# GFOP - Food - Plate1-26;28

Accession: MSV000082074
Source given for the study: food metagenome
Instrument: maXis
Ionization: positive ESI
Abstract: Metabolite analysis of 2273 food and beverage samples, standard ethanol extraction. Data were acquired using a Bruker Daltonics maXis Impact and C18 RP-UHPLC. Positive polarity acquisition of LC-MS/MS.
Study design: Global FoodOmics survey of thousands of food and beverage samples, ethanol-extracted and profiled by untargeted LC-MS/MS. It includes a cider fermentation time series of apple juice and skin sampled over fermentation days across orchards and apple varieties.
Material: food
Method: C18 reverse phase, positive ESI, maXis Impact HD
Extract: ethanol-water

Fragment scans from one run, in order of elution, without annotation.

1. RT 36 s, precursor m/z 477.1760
peak 128.0004 4
peak 146.0103 4
peak 147.0759 2
peak 164.0242 4
peak 200.0559 6
peak 218.0714 10
peak 228.0563 3
peak 236.0805 12
peak 242.0963 2
peak 246.0647 3
peak 258.0674 33
peak 259.0707 4
peak 276.0749 100
peak 277.0813 10
peak 294.0854 28
peak 295.0876 5
peak 459.1636 11
peak 477.1752 28

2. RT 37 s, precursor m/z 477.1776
peak 128.0027 4
peak 146.0111 5
peak 164.0252 4
peak 200.0596 5
peak 218.0701 10
peak 228.0553 3
peak 236.0803 7
peak 242.1003 3
peak 258.0683 33
peak 259.0773 3
peak 276.0757 100
peak 277.0801 9
peak 294.0861 30
peak 295.0888 4
peak 347.1107 3
peak 385.1654 2
peak 459.1637 8
peak 477.1756 24

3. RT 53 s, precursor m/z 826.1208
peak 188.0703 25
peak 189.0739 3
peak 205.0961 13
peak 622.0286 100
peak 623.0319 13
peak 644.0053 3

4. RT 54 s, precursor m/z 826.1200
peak 188.0707 25
peak 189.0731 3
peak 205.0977 14
peak 622.0284 100
peak 623.0328 14
peak 624.0359 3
peak 644.0137 3

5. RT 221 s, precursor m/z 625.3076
peak 393.9712 2
peak 455.9865 2
peak 475.9955 3
peak 477.9891 5
peak 540.0054 12
peak 541.0076 2
peak 558.0168 4
peak 622.0291 100
peak 623.0317 26

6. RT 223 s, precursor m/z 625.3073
peak 393.9699 3
peak 413.9758 2
peak 455.9877 2
peak 475.9938 3
peak 477.9905 5
peak 540.0056 11
peak 541.0088 2
peak 558.0154 5
peak 622.0287 100
peak 623.0314 26

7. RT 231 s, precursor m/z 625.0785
peak 393.9707 2
peak 475.9940 2
peak 477.9895 4
peak 540.0068 11
peak 558.0162 4
peak 622.0287 100
peak 623.0321 19

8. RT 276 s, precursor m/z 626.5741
peak 129.1032 2
peak 244.1675 2
peak 331.9503 2
peak 394.9744 2
peak 414.9762 2
peak 456.9904 3
peak 477.0043 3
peak 477.9857 3
peak 478.9895 3
peak 540.0052 3
peak 541.0090 12
peak 542.0124 2
peak 559.0205 5
peak 622.0240 3
peak 623.0315 100
peak 624.0344 37
peak 625.0318 4

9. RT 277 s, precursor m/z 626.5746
peak 110.0721 3
peak 352.9634 2
peak 394.9770 4
peak 415.9718 2
peak 456.9987 2
peak 477.0008 2
peak 477.9953 3
peak 478.9919 5
peak 540.0095 3
peak 541.0102 12
peak 542.0109 5
peak 559.0228 5
peak 622.0308 5
peak 623.0314 100
peak 624.0334 44
peak 625.0311 5

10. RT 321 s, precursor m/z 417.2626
peak 341.2469 3
peak 417.2607 100

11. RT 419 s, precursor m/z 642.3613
peak 152.0714 11
peak 188.0926 24
peak 206.1012 8
peak 220.0385 12
peak 294.0763 9
peak 339.2557 7
peak 339.2909 100
peak 340.2980 22
peak 540.3089 11
peak 558.3182 26
peak 559.3198 12
peak 606.3329 6

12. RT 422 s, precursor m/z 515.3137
peak 86.0972 7
peak 104.1078 32
peak 146.9809 14
peak 184.0695 5
peak 313.2731 23
peak 314.2732 3
peak 415.2232 3
peak 459.2474 100
peak 460.2498 19
peak 478.3283 8
peak 479.3303 3

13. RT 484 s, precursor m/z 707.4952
peak 184.0748 18
peak 707.4922 100

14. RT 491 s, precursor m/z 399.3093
peak 175.0139 7
peak 231.0810 7
peak 319.1989 5
peak 337.2076 18
peak 399.3091 100

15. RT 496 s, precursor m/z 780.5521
peak 86.1001 5
peak 146.9821 62
peak 184.0730 100
peak 575.4999 19
peak 576.5040 9
peak 597.4874 41
peak 598.4958 20
peak 721.4775 50
peak 722.4849 17
peak 780.5563 67

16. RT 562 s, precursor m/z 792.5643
peak 164.0072 3
peak 184.0356 3
peak 184.0729 100
peak 185.0770 10
peak 186.0777 2
peak 648.5067 2
peak 649.5094 2
peak 651.5359 29
peak 652.5408 13
peak 653.5434 5
peak 788.6584 2
peak 789.5186 3
peak 789.6562 5

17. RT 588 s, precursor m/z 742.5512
peak 184.0734 100
peak 185.0765 6
peak 601.5195 24
peak 602.5225 11
peak 603.5306 4
peak 740.5610 3

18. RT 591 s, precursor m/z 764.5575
peak 146.9812 8
peak 164.0072 2
peak 184.0733 100
peak 185.0771 7
peak 601.5202 2
peak 625.5187 11
peak 626.5232 5
peak 627.5363 10
peak 628.5388 3
peak 703.4651 5
peak 704.4712 3
peak 705.4834 7
peak 706.4871 3
peak 762.5444 5
peak 764.5549 15

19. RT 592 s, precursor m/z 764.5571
peak 86.0966 2
peak 124.9996 2
peak 146.9810 11
peak 164.0094 3
peak 184.0736 100
peak 185.0755 5
peak 579.4761 2
peak 623.5048 2
peak 625.5181 9
peak 626.5233 5
peak 627.5331 9
peak 628.5360 3
peak 703.4688 7
peak 704.4722 4
peak 705.4824 11
peak 706.4879 4
peak 762.5419 6
peak 764.5573 15

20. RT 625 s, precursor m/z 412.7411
peak 184.0713 6
peak 185.0132 7
peak 213.9411 5
peak 215.9569 7
peak 228.9411 7
peak 269.9661 5
peak 271.9799 11
peak 410.4714 100

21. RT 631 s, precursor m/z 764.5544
peak 95.0853 2
peak 119.0848 2
peak 133.1011 3
peak 184.0732 97
peak 185.0765 14
peak 186.0779 6
peak 203.1793 5
peak 267.2685 3
peak 269.2263 2
peak 310.3110 2
peak 330.2794 6
peak 341.3051 33
peak 342.3092 5
peak 361.2737 3
peak 395.3143 2
peak 627.5353 100
peak 628.5385 28
peak 761.5794 3

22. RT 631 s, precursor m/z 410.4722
peak 86.0952 4
peak 140.9824 3
peak 163.0227 7
peak 174.9902 8
peak 183.0189 3
peak 184.0722 11
peak 185.0100 4
peak 189.0042 3
peak 190.9962 6
peak 225.0399 3
peak 410.4721 100

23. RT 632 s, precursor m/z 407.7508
peak 124.9994 33
peak 130.9960 37
peak 140.9836 33
peak 157.0145 27
peak 163.0164 53
peak 166.9974 28
peak 169.0097 30
peak 169.0280 28
peak 184.0749 100
peak 189.0066 92
peak 201.0041 31
peak 203.0186 43
peak 337.1691 50

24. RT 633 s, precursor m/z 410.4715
peak 95.0866 5
peak 140.9832 3
peak 163.0155 6
peak 174.9903 4
peak 184.0703 10
peak 184.9944 3
peak 186.2237 4
peak 189.0040 5
peak 215.9533 4
peak 239.0591 4
peak 243.2888 3
peak 410.4705 100

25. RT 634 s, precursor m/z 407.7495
peak 86.0965 68
peak 143.0012 37
peak 154.9966 37
peak 163.0142 40
peak 171.0000 42
peak 171.0305 34
peak 174.9924 37
peak 179.0106 33
peak 181.0272 39
peak 183.0324 33
peak 184.0717 100
peak 185.0111 70
peak 189.0043 62
peak 193.0514 43
peak 198.9998 34
peak 203.0207 41
peak 225.0433 35

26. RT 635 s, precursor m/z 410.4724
peak 86.0955 4
peak 125.0000 5
peak 133.0007 3
peak 140.9851 3
peak 163.0159 6
peak 167.0027 4
peak 169.0164 5
peak 174.9828 6
peak 184.0723 6
peak 191.0008 4
peak 410.4718 100

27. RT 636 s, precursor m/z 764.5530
peak 184.0732 97
peak 185.0762 16
peak 186.0777 8
peak 203.1786 5
peak 267.2686 3
peak 330.2798 5
peak 341.3054 30
peak 342.3082 4
peak 361.2750 3
peak 627.5352 100
peak 628.5385 27
peak 761.5806 4

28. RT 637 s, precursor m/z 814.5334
peak 120.9656 4
peak 164.0076 8
peak 184.0343 3
peak 184.0735 100
peak 185.0723 8
peak 186.0757 4
peak 264.2648 4
peak 475.2871 5
peak 627.5370 4
peak 653.5502 5
peak 654.5635 3
peak 675.5301 5
peak 676.5415 3
peak 765.4897 3
peak 769.4911 3
peak 773.5089 5
peak 812.5180 23
peak 814.5375 54

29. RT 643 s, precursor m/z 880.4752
peak 104.1085 5
peak 184.0726 8
peak 283.9944 3
peak 303.9851 7
peak 305.9811 100
peak 306.9821 27
peak 307.9832 6
peak 575.5009 6
peak 576.5044 2
peak 607.5134 3
peak 878.4822 3
peak 880.4771 56

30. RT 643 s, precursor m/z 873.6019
peak 175.1318 3
peak 184.0742 12
peak 186.1275 4
peak 268.0030 5
peak 283.9992 10
peak 284.9999 3
peak 303.9919 3
peak 478.3302 3
peak 503.3264 3
peak 505.3328 5
peak 562.2518 3
peak 563.3741 4
peak 575.5156 3
peak 621.4249 3
peak 679.4456 4
peak 737.4917 3
peak 812.5182 3
peak 873.6013 100

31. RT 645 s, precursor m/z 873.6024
peak 117.0914 4
peak 175.1337 3
peak 184.0734 6
peak 186.1221 4
peak 215.1476 4
peak 233.1726 3
peak 268.0059 6
peak 283.9994 6
peak 303.9883 4
peak 563.3723 5
peak 575.5037 8
peak 576.5045 3
peak 599.5027 3
peak 621.4113 4
peak 622.4207 3
peak 737.4989 5
peak 758.5739 4
peak 873.6008 100

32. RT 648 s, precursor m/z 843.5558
peak 99.0781 4
peak 184.0712 13
peak 268.0069 5
peak 475.2848 5
peak 649.4101 7
peak 699.5404 6
peak 700.5381 7
peak 721.4814 6
peak 765.4901 4
peak 780.5488 23
peak 781.5607 13
peak 782.5535 9
peak 843.5534 100

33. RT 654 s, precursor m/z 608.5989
peak 224.2389 9
peak 236.2385 79
peak 237.2393 10
peak 238.2547 15
peak 239.2588 7
peak 250.2543 100
peak 251.2568 16
peak 252.2580 7
peak 254.2475 19
peak 264.2725 14
peak 265.2724 4
peak 268.2621 19
peak 269.2695 6
peak 282.2777 6
peak 563.3724 5
peak 590.5867 11
peak 591.5893 7
peak 605.4089 5

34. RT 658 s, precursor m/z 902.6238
peak 99.0819 3
peak 117.0922 5
peak 157.1228 4
peak 184.0730 3
peak 233.1750 3
peak 244.1700 3
peak 305.9812 4
peak 331.2149 3
peak 447.2975 7
peak 448.2905 2
peak 505.3311 2
peak 563.3778 2
peak 621.4238 3
peak 679.4610 5
peak 737.5079 4
peak 780.5435 3
peak 795.5358 3
peak 902.6222 100

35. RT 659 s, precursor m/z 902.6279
peak 115.0751 4
peak 157.1004 3
peak 186.1258 2
peak 305.9763 5
peak 313.1987 3
peak 389.2482 3
peak 447.2957 5
peak 505.3368 2
peak 563.3766 3
peak 621.4197 5
peak 737.5063 4
peak 780.5522 4
peak 781.5586 2
peak 902.6248 100

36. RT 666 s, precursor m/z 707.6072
peak 184.0690 5
peak 705.4510 3
peak 705.5354 4
peak 705.5883 11
peak 705.7974 3
peak 707.6077 100

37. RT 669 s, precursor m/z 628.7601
peak 342.2199 3
peak 447.2948 4
peak 585.5383 3
peak 628.7592 100

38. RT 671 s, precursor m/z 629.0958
peak 389.2514 2
peak 447.2900 4
peak 563.3719 3
peak 585.5401 3
peak 586.5405 2
peak 629.0936 100

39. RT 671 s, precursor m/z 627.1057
peak 389.2552 8
peak 438.2903 8
peak 447.2767 8
peak 447.3064 11
peak 467.3106 9
peak 496.3335 9
peak 505.3387 13
peak 542.0077 18
peak 621.4133 19
peak 623.0369 9
peak 624.0354 100
peak 625.0208 9

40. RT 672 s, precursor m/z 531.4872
peak 379.8014 5
peak 531.4868 100

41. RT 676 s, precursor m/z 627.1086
peak 438.2933 14
peak 623.0302 18
peak 624.0347 100
peak 625.0407 17

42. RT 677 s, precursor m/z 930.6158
peak 117.0915 4
peak 184.0742 21
peak 417.2433 4
peak 475.2872 4
peak 533.3325 6
peak 591.3813 7
peak 649.4187 7
peak 707.4509 4
peak 758.5786 4
peak 759.5719 5
peak 765.5042 4
peak 766.5141 5
peak 780.5515 4
peak 788.5534 5
peak 823.5480 4
peak 928.1410 4
peak 928.6497 8
peak 930.6213 100

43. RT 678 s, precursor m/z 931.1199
peak 157.1193 4
peak 164.0075 3
peak 184.0737 15
peak 185.0769 3
peak 417.2468 3
peak 475.2853 6
peak 533.3211 3
peak 591.3746 4
peak 758.5636 3
peak 759.5746 5
peak 761.5798 3
peak 766.5145 3
peak 780.5554 3
peak 823.5432 5
peak 928.6476 3
peak 931.1226 100

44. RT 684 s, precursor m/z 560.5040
peak 262.2530 8
peak 560.5081 100

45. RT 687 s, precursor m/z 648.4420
peak 264.2667 6
peak 409.2671 2
peak 417.2474 3
peak 438.7835 2
peak 447.2972 3
peak 467.3040 2
peak 496.3204 3
peak 505.3339 4
peak 586.5147 2
peak 645.5482 19
peak 646.5445 5
peak 648.4421 100

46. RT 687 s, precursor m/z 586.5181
peak 558.0200 7
peak 586.5167 100

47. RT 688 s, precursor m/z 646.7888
peak 264.2696 100
peak 313.1988 40
peak 380.2531 48
peak 389.2353 47
peak 417.2491 39
peak 438.2909 62
peak 452.2815 41
peak 475.2899 49
peak 533.3293 46
peak 586.5223 96
peak 622.4192 62

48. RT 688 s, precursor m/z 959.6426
peak 87.0454 5
peak 99.0796 4
peak 475.2838 6
peak 533.3293 6
peak 591.3701 8
peak 592.3621 3
peak 649.4069 4
peak 729.4865 4
peak 730.4914 3
peak 780.5662 3
peak 788.5637 10
peak 789.5576 4
peak 790.5313 3
peak 795.5430 3
peak 796.5310 4
peak 939.6226 4
peak 957.1710 6
peak 959.6425 100

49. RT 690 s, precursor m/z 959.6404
peak 87.0433 4
peak 99.0803 7
peak 177.1158 4
peak 417.2512 4
peak 475.2835 4
peak 533.3322 4
peak 649.4184 4
peak 650.4177 4
peak 729.4845 4
peak 765.4987 4
peak 788.5426 6
peak 789.5696 4
peak 790.5729 4
peak 823.5385 4
peak 881.5902 4
peak 957.1583 3
peak 957.6716 4
peak 959.6414 100

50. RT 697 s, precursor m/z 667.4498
peak 481.3051 6
peak 651.7626 5
peak 667.4508 100

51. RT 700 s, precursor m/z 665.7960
peak 311.2966 92
peak 380.2482 71
peak 409.2700 63
peak 438.7868 77
peak 447.2933 100
peak 452.2825 83
peak 475.2756 79
peak 506.3311 73
peak 525.8493 55
peak 649.4116 65
peak 651.4291 59
peak 651.7635 68
peak 652.0976 72
peak 663.4481 69

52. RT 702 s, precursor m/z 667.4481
peak 351.2254 3
peak 438.2885 3
peak 447.2938 4
peak 452.7839 3
peak 467.3111 2
peak 481.3047 3
peak 539.3515 3
peak 563.3825 3
peak 649.4149 2
peak 651.7783 3
peak 667.4501 100

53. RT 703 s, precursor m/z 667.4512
peak 311.2980 4
peak 380.2490 3
peak 389.2517 5
peak 394.2456 2
peak 409.2638 2
peak 423.2579 3
peak 438.2859 4
peak 447.2964 3
peak 467.3062 3
peak 475.2841 2
peak 505.3353 2
peak 525.8405 2
peak 563.3746 2
peak 591.3661 2
peak 651.7652 4
peak 664.5596 2
peak 665.5702 2
peak 667.4521 100

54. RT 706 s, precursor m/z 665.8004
peak 117.0919 57
peak 175.1337 58
peak 389.2534 100
peak 409.2701 60
peak 438.8044 55
peak 467.3126 61
peak 495.2645 54
peak 496.3440 53
peak 533.3310 62
peak 551.3331 84
peak 554.8798 61
peak 621.4222 90
peak 651.7789 74
peak 663.4725 54

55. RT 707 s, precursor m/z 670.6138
peak 311.2905 4
peak 667.1043 18
peak 667.3143 3
peak 667.4506 69
peak 667.7134 3
peak 667.7892 82
peak 668.1229 48
peak 668.4577 21
peak 668.7844 6
peak 670.6136 100

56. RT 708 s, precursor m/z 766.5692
peak 101.0712 41
peak 102.0761 2
peak 120.9637 5
peak 164.0087 11
peak 184.0733 100
peak 185.0789 4
peak 341.3035 2
peak 603.5316 5
peak 625.5178 8
peak 626.5295 3
peak 627.5355 7
peak 723.4933 5
peak 766.5660 13

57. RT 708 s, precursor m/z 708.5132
peak 439.2041 20
peak 495.2637 71
peak 496.2739 22
peak 551.3298 99
peak 552.3304 36
peak 553.3368 5
peak 607.3914 100
peak 608.3943 42
peak 609.4027 11
peak 644.5948 14
peak 663.4538 87
peak 664.4581 43
peak 665.4603 15
peak 705.4648 5
peak 706.1340 9

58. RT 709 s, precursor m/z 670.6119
peak 651.7712 3
peak 667.1086 10
peak 667.4507 55
peak 667.7885 63
peak 668.1215 34
peak 668.4562 15
peak 668.7881 6
peak 670.6106 100

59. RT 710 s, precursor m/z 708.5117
peak 291.2325 6
peak 439.2047 16
peak 495.2662 77
peak 496.2730 25
peak 497.2818 6
peak 551.3293 100
peak 552.3297 32
peak 607.3938 87
peak 608.3931 36
peak 609.3909 7
peak 644.6023 20
peak 645.6068 11
peak 663.4548 95
peak 664.4579 40
peak 665.4586 6
peak 705.4617 9
peak 706.1276 8
peak 706.4606 6

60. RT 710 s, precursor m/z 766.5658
peak 101.0711 20
peak 102.0751 3
peak 120.9671 4
peak 124.9990 3
peak 164.0089 13
peak 184.0732 100
peak 185.0776 5
peak 341.3081 2
peak 603.5334 6
peak 604.5389 4
peak 623.5037 3
peak 625.5191 8
peak 626.5220 5
peak 627.5353 7
peak 723.4969 6
peak 724.4902 2

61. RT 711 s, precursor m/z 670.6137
peak 667.1069 5
peak 667.4499 33
peak 667.7911 45
peak 668.1212 21
peak 668.4493 16
peak 668.7930 8
peak 670.6134 100

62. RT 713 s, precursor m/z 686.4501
peak 258.1644 2
peak 394.2471 4
peak 417.2369 3
peak 452.2903 3
peak 475.2916 4
peak 481.2701 3
peak 539.3428 3
peak 539.8607 2
peak 563.3717 2
peak 591.3729 3
peak 649.4222 3
peak 667.4662 2
peak 670.7801 4
peak 671.1182 3
peak 683.4346 3
peak 686.4493 100

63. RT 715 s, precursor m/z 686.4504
peak 394.2409 4
peak 423.2700 4
peak 438.2908 3
peak 475.2927 3
peak 496.3349 2
peak 505.3356 3
peak 533.3446 3
peak 670.7724 8
peak 671.1199 3
peak 671.4482 3
peak 679.4559 3
peak 686.4529 100

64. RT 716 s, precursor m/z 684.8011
peak 365.2224 72
peak 423.2637 67
peak 452.2836 48
peak 475.2908 59
peak 481.3051 100
peak 510.3261 55
peak 533.3328 62
peak 649.4157 47
peak 651.4289 50
peak 670.7828 55
peak 671.1214 49

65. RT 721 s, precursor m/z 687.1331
peak 184.0721 3
peak 322.2046 3
peak 380.2428 5
peak 389.2523 4
peak 409.2675 2
peak 496.3291 3
peak 505.3350 3
peak 563.3818 2
peak 679.4633 3
peak 685.4350 28
peak 687.1371 100

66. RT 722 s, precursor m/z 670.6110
peak 667.0892 4
peak 667.4025 7
peak 667.4444 11
peak 668.1240 6
peak 670.6106 100

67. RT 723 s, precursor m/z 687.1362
peak 438.2888 5
peak 447.2859 4
peak 467.3065 3
peak 496.3292 3
peak 525.3494 4
peak 563.3743 3
peak 685.4349 29
peak 687.1351 100

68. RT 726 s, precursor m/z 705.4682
peak 417.2464 9
peak 423.2695 9
peak 475.2913 13
peak 597.3882 8
peak 687.1327 8
peak 690.1206 8
peak 705.4671 100

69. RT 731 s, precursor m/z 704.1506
peak 423.2645 58
peak 452.2858 100
peak 475.2890 60
peak 481.3126 60
peak 533.3296 48
peak 649.4218 52
peak 690.1286 59
peak 691.1348 50

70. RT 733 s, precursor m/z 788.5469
peak 146.9804 30
peak 164.0089 7
peak 167.9793 12
peak 184.0735 100
peak 185.0760 8
peak 279.2725 12
peak 439.2236 7
peak 504.2499 11
peak 583.5067 9
peak 605.4862 12
peak 606.4940 8
peak 649.5198 14
peak 729.4817 71
peak 730.4849 25
peak 731.4916 8
peak 747.4938 6
peak 785.5957 9
peak 786.5103 6

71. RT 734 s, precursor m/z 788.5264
peak 146.9821 19
peak 164.0081 8
peak 184.0735 80
peak 185.0770 7
peak 279.2667 5
peak 504.2416 6
peak 583.5099 6
peak 605.4913 11
peak 606.5037 5
peak 649.5184 11
peak 650.5190 5
peak 729.4845 44
peak 730.4874 26
peak 731.4876 6
peak 747.4879 4
peak 785.5270 4
peak 785.5920 6
peak 788.5214 100

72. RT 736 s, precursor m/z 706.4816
peak 568.3661 5
peak 690.4556 7
peak 690.8004 7
peak 706.4845 100

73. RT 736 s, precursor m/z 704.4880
peak 380.2556 98
peak 481.2991 100

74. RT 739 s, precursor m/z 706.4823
peak 380.2472 6
peak 438.2827 4
peak 447.2903 5
peak 563.3774 5
peak 679.4589 5
peak 690.1292 5
peak 706.4839 100
